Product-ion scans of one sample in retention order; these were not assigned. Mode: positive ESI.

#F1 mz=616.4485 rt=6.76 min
419.2309 10
363.1713 11
307.1092 12
303.3372 6
251.0453 11
225.0657 9
74.0970 100
57.0704 11

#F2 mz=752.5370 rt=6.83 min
661.4352 31
605.3748 36
549.3123 45
511.2567 9
495.2639 7
493.2498 33
439.2001 6
437.1863 19
395.1381 6
383.1396 6
381.1229 11
339.0779 8
74.0970 100
57.0705 25

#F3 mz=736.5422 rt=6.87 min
663.4520 22
607.3905 27
551.3276 40
495.2653 20
439.2024 8
401.2198 1
383.1392 2
345.1611 6
289.0981 2
74.0969 100
57.0705 16

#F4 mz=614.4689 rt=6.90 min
541.3803 15
485.3168 37
429.2545 76
417.7651 3
373.1918 41
317.1299 17
315.2952 3
303.3163 3
106.0554 3
74.0969 100
72.8932 3
57.0705 17
55.0424 3

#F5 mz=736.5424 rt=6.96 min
663.4531 11
607.3895 15
551.3274 28
495.2656 19
495.1911 1
439.2030 10
401.2217 2
383.1406 4
345.1595 5
327.0766 2
289.0983 2
225.0370 1
74.0969 100
57.0705 18

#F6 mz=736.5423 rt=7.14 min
663.4493 5
607.3879 7
600.2114 2
551.3280 12
495.2639 14
457.3742 3
455.3629 2
439.2023 8
383.1404 5
327.0764 2
303.3219 3
201.7995 1
74.0970 100
57.0705 14

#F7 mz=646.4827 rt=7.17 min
509.7155 5
433.2759 10
377.2115 4
321.1493 4
296.2794 4
256.1934 4
225.0254 6
74.0970 100
57.0706 37

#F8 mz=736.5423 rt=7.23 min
663.4519 2
607.3857 6
551.3314 10
495.2666 13
457.3784 3
439.2032 10
383.1389 7
327.0783 3
303.3303 2
242.9598 2
237.7627 2
225.0346 2
74.0969 100
57.0706 16

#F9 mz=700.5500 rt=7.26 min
683.5027 4
515.3609 7
497.3235 17
366.0339 4
318.9704 5
283.7629 4
225.0347 5
74.0969 100
70.0521 4
57.0705 14

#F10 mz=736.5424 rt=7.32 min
663.4507 2
607.3911 4
597.9254 2
551.3254 11
495.2654 11
439.2038 11
383.1384 7
327.0751 4
225.0219 2
171.1672 1
148.9496 1
74.0969 100
57.0705 13

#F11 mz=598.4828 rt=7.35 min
450.9210 4
368.2336 20
367.2253 14
353.2104 23
349.2163 26
297.1503 3
293.1521 6
287.2932 3
255.1014 4
237.0898 8
220.1230 11
124.1118 3
74.0970 100
57.0705 29

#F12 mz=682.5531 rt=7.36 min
343.3393 2
303.3263 3
271.1440 3
219.8632 7
215.0829 15
159.0331 2
159.0209 11
123.9397 1
74.0970 100
63.0148 2
57.0705 12
55.0850 2

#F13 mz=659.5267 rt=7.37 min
586.4368 22
530.3751 47
474.3126 100
418.3152 2
418.2497 52
362.1876 34
324.2085 2
306.1254 15
282.1606 3
250.0611 3
226.0981 2
74.0969 50
58.9292 2
57.0705 13

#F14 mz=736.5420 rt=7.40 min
607.3857 5
551.3278 12
495.2652 12
439.2050 9
434.7617 2
406.7230 2
383.1383 5
327.0777 2
266.9775 3
245.9600 2
193.0389 2
99.8821 2
74.0969 100
57.0706 16

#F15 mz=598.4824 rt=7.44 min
532.3223 2
368.2343 25
367.2257 16
353.2096 19
349.2155 22
311.1610 4
310.1255 3
293.1524 6
260.0093 2
237.0904 8
218.0412 2
74.0969 100
57.0704 28
55.0686 3

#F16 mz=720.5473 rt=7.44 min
647.4570 28
591.3954 40
535.3331 100
479.2698 34
423.2066 11
403.2344 5
345.7704 4
225.0296 8
83.9188 4
74.0969 42
57.0706 12

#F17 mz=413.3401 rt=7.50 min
303.3291 9
153.9756 5
74.0969 100
57.0704 13

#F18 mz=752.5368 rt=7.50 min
623.3825 3
567.3183 7
511.2578 7
399.1340 4
358.7127 3
225.0403 4
224.0385 3
74.0969 100
64.0650 3
57.0704 13
56.9785 3

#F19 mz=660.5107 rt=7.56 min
620.0940 2
595.6546 2
564.0542 1
419.2316 7
410.3762 1
363.1715 26
315.0833 2
307.1082 16
251.0464 11
225.0104 2
78.9590 1
74.0970 100
57.0705 16

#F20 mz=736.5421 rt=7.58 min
663.4365 4
607.3932 5
551.3232 7
495.2637 12
439.2009 10
383.1379 7
327.0774 6
174.1667 3
86.9192 3
74.0969 100
57.0705 16

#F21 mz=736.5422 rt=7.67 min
607.3907 10
585.7007 2
551.3249 15
495.2631 23
439.2004 13
383.1409 6
367.9662 2
327.0744 3
303.3283 6
220.1313 3
220.1101 5
80.0417 2
74.0969 100
57.0705 13

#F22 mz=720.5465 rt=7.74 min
647.4573 6
591.3963 37
535.4756 5
535.3324 87
479.2713 38
423.2059 11
385.2278 9
303.8932 4
179.9267 5
74.0969 100
57.0704 17

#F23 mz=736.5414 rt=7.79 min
607.3870 6
551.3245 10
495.2622 13
479.4366 4
461.4426 4
439.2009 8
383.1391 11
380.2160 4
356.0304 3
336.4026 4
224.0442 8
90.9767 4
74.0970 100
57.0704 13

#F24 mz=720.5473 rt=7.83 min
647.4568 10
591.3947 40
535.3330 100
535.2402 4
479.2705 34
423.2070 12
385.2268 8
367.1467 3
329.1702 2
303.3283 3
82.0585 2
74.0969 84
57.0704 15
53.9818 2

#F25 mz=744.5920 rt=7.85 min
559.3766 14
503.3133 22
408.3008 7
393.2757 7
351.2279 7
295.1694 18
281.1534 6
225.8538 7
194.1578 5
124.1039 5
74.0970 100
57.0704 22

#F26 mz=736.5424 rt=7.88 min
610.0991 3
607.3923 4
586.6275 4
551.3261 13
495.2650 12
458.3935 3
439.2030 8
438.0356 3
383.1402 9
327.0797 6
171.8425 3
132.9610 3
74.0970 100
57.0706 19

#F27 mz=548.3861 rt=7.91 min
399.3297 4
303.3135 4
96.9712 4
93.9607 4
74.0969 100
57.0705 11

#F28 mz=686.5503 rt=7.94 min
675.7990 2
502.2806 2
473.4082 3
445.2722 9
408.3022 4
393.2779 4
389.2105 18
333.1476 9
295.1699 4
277.0857 6
239.1054 4
149.0956 5
74.0969 100
57.0705 34

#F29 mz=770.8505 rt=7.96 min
362.9284 9
324.3857 5
294.9394 5
279.0893 4
265.0322 4
226.9510 100
225.0141 7
200.2055 4
188.0901 4
158.9637 66
90.9770 67
70.0852 5
63.9268 5
56.9526 4

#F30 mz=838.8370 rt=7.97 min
430.9146 5
362.9259 18
294.9380 4
226.9510 100
225.0237 4
158.9640 50
95.0201 3
90.9770 49

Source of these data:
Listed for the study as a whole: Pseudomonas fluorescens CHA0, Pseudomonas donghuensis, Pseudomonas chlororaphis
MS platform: Q Exactive HF
Preparation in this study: Dichloromethane extraction of bacterial cultures; Q Exactive HF LC-MS/MS.
Study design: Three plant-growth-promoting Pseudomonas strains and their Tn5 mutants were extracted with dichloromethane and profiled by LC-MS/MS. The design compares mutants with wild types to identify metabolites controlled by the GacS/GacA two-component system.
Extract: dichloromethane
Dataset: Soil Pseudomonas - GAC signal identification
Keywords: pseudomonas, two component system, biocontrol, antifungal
